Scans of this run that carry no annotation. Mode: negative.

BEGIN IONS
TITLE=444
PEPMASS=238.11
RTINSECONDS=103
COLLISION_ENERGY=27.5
194.14 100
END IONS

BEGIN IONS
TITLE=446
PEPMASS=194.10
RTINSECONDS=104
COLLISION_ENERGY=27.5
122.89 100
124.03 8
135.04 19
194.02 58
END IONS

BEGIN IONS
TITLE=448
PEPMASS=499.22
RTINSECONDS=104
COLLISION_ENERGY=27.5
226.02 15
254.09 8
272.06 100
END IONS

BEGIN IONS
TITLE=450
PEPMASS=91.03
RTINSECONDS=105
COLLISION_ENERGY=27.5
58.90 7
70.96 7
88.93 3
90.92 100
END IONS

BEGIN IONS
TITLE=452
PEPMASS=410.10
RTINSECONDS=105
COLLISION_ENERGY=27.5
273.08 7
290.05 100
349.09 5
392.25 21
393.10 74
END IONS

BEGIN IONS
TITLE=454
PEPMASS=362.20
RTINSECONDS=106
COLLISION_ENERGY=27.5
180.08 12
189.99 14
234.04 100
235.16 12
238.00 8
END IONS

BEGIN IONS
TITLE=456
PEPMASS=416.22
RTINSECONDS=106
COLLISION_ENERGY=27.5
124.93 100
126.02 5
158.04 4
175.96 7
230.01 33
289.99 22
373.12 31
374.13 26
375.24 5
398.35 5
399.17 6
END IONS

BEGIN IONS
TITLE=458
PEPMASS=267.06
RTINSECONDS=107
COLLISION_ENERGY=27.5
194.08 8
205.96 67
223.07 15
249.96 100
END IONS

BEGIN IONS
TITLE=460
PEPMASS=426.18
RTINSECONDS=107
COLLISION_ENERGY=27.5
134.99 100
136.01 5
157.94 12
176.11 8
217.87 9
230.01 23
282.99 4
290.04 50
291.11 6
347.21 6
384.16 13
END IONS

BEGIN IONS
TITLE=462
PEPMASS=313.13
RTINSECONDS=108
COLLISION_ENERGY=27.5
183.99 100
231.03 18
233.05 65
234.13 9
END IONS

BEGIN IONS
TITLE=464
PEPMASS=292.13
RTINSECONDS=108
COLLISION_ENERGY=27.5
100.97 5
130.13 12
160.88 7
172.04 5
201.98 100
232.07 10
244.02 42
274.07 8
END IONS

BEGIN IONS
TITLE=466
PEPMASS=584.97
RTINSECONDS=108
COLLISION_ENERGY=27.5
202.09 17
244.16 6
292.11 100
END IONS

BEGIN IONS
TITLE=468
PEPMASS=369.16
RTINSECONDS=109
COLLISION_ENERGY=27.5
169.00 9
181.00 11
199.07 41
202.01 30
211.17 6
242.95 30
249.03 10
261.03 22
271.03 11
279.03 8
296.21 6
325.04 5
341.14 7
352.04 100
END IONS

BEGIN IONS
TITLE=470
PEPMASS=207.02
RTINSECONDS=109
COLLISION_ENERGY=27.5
190.11 100
END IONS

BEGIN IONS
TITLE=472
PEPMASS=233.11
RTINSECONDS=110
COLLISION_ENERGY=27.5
152.98 100
154.09 4
END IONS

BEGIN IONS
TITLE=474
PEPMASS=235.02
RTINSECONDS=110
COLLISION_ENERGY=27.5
152.98 69
153.97 100
155.01 10
END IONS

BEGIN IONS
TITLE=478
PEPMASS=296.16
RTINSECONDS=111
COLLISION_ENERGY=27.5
132.86 9
149.96 100
151.13 7
164.06 6
205.99 12
264.04 6
END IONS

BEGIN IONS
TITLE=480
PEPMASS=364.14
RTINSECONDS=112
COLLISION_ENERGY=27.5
277.14 100
278.21 8
END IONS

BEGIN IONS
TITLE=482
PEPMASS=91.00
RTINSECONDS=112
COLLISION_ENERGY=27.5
59.03 6
70.93 10
88.94 5
90.87 100
END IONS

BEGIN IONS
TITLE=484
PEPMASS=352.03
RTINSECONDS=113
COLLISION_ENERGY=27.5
308.03 100
END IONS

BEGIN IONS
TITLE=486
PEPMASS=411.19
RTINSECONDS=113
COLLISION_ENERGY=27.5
127.93 100
133.98 70
282.00 22
END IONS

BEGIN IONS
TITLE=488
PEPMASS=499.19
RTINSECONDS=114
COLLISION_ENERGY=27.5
179.04 4
225.99 8
254.08 13
272.10 100
END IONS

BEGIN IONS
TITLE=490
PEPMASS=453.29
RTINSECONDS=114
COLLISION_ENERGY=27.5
213.03 4
221.08 10
230.97 100
232.07 6
337.09 8
343.17 4
435.14 8
END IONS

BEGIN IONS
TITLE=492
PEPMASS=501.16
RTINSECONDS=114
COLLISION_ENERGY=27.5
179.00 5
226.10 6
226.96 6
254.04 14
255.02 11
272.09 100
273.05 76
274.04 10
END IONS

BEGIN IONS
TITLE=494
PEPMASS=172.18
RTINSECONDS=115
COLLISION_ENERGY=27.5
154.01 100
172.06 16
END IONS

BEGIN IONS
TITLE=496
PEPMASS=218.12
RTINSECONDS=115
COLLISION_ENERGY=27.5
174.04 100
175.08 8
END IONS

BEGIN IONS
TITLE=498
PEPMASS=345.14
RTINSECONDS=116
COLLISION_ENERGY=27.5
171.22 9
172.07 100
END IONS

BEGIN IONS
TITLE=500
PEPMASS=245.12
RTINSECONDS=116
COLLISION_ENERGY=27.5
73.97 5
129.04 6
170.07 5
173.02 100
227.07 20
END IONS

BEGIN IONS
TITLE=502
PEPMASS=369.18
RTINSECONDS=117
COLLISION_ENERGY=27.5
173.05 4
190.07 27
199.13 12
201.97 8
207.18 11
243.01 13
249.15 4
259.01 27
261.15 63
271.20 8
279.11 53
288.15 5
321.07 13
333.06 100
351.05 95
352.11 18
END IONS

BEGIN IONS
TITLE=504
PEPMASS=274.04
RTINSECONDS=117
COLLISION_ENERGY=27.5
192.04 6
194.02 100
195.02 5
END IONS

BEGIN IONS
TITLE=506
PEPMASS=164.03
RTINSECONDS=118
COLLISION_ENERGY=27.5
147.09 100
163.99 23
END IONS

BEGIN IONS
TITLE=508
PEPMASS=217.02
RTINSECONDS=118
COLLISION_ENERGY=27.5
79.91 6
80.98 16
136.95 100
137.98 6
216.94 10
END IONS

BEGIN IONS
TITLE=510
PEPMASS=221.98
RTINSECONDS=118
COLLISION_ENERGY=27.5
178.19 100
END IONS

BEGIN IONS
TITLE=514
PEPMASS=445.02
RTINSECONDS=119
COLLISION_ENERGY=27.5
178.11 42
222.09 100
END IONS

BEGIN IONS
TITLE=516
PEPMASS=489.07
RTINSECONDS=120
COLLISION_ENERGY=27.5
178.04 56
221.90 100
END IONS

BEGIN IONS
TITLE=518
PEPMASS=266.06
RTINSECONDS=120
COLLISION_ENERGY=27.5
133.98 100
205.13 7
221.08 5
222.02 6
END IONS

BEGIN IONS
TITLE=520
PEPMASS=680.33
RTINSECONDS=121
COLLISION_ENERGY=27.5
194.03 7
221.00 16
340.96 7
383.05 23
384.09 4
407.27 15
485.09 100
486.11 11
585.79 11
586.42 8
634.97 4
662.95 17
671.73 19
672.52 6
END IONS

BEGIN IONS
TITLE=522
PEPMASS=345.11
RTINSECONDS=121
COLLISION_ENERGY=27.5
263.07 19
265.13 100
266.15 13
END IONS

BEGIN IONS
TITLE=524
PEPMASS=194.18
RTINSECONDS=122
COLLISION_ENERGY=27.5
120.94 8
148.91 100
149.92 7
166.11 7
179.05 24
194.03 60
END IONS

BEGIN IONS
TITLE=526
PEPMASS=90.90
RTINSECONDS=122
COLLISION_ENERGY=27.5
58.95 5
70.93 9
89.01 4
90.95 100
END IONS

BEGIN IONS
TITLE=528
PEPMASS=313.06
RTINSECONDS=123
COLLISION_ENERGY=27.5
233.08 100
234.03 7
END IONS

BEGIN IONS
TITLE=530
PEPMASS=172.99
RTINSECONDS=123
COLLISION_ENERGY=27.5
92.92 3
146.02 54
147.01 4
154.04 5
172.94 100
END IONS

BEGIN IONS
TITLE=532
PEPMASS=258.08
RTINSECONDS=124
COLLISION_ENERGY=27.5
80.89 7
178.03 100
179.07 9
END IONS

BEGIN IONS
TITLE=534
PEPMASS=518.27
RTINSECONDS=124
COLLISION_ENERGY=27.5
194.02 100
END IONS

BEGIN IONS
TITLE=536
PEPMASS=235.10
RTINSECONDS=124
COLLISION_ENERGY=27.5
73.89 9
160.01 100
160.97 5
191.01 56
END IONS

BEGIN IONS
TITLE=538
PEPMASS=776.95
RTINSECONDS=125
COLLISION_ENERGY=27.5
258.05 100
518.21 9
540.16 8
END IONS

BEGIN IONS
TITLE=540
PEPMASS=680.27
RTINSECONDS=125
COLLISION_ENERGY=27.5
194.05 18
221.03 19
338.09 9
383.17 16
407.13 43
408.03 8
409.11 4
485.13 100
486.17 13
END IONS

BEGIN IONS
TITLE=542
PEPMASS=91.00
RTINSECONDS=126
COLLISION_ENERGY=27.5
58.95 5
70.90 8
88.97 5
90.92 100
END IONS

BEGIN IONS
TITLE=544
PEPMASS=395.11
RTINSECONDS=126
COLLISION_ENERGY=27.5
233.01 100
END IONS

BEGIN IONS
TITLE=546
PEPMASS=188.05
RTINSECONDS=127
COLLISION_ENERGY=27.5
144.09 100
END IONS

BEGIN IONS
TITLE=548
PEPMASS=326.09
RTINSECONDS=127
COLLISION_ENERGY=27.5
164.05 17
236.01 100
266.02 6
278.13 53
308.09 5
END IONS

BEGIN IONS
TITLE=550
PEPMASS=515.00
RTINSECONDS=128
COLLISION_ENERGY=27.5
163.99 6
188.01 100
236.09 14
326.06 73
END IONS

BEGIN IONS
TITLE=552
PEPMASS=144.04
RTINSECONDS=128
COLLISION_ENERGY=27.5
99.10 1
125.07 1
144.02 100
END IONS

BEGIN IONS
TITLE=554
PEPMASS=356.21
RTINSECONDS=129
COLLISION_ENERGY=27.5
194.05 100
END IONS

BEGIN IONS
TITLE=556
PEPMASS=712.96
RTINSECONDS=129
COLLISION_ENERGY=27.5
356.08 100
END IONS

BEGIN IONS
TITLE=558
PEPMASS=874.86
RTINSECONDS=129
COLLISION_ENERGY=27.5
356.12 12
518.16 100
END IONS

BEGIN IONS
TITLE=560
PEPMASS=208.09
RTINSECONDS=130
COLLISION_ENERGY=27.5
120.01 18
121.01 9
146.03 7
164.06 100
190.05 8
END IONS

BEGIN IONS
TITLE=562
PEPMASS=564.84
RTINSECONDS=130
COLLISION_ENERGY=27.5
194.13 7
356.02 100
END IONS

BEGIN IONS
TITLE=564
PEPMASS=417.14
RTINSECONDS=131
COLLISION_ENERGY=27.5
207.09 8
208.06 100
END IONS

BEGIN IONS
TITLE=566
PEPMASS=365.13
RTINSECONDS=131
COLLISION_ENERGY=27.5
203.10 19
275.05 100
305.12 9
317.11 31
347.13 5
END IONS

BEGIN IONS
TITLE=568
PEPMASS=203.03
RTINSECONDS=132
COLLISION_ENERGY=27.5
115.92 28
142.07 10
159.01 100
186.06 10
END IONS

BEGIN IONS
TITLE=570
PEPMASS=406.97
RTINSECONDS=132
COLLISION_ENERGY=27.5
203.12 100
END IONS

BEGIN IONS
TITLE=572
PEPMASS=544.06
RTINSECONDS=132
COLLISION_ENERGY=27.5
203.09 100
END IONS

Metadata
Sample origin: Rattus norvegicus
Acquired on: Thermo Q Exactive Orbitrap
Preparation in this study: Brain hemisphere flash frozen in liquid nitrogen; reversed phase ACE Excel 2 C18-PFP column (100 x 2.1 mm, 2 um); Thermo Q Exactive Orbitrap, positive and negative modes.
Method: negative mode, reversed phase C18-PFP
Material: brain tissue
Run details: chromatography: Reversed phase; ACE Excel 2 C18-PFP (100 x 2.1mm, 2um)
Project: Cocaine administration and withdrawal
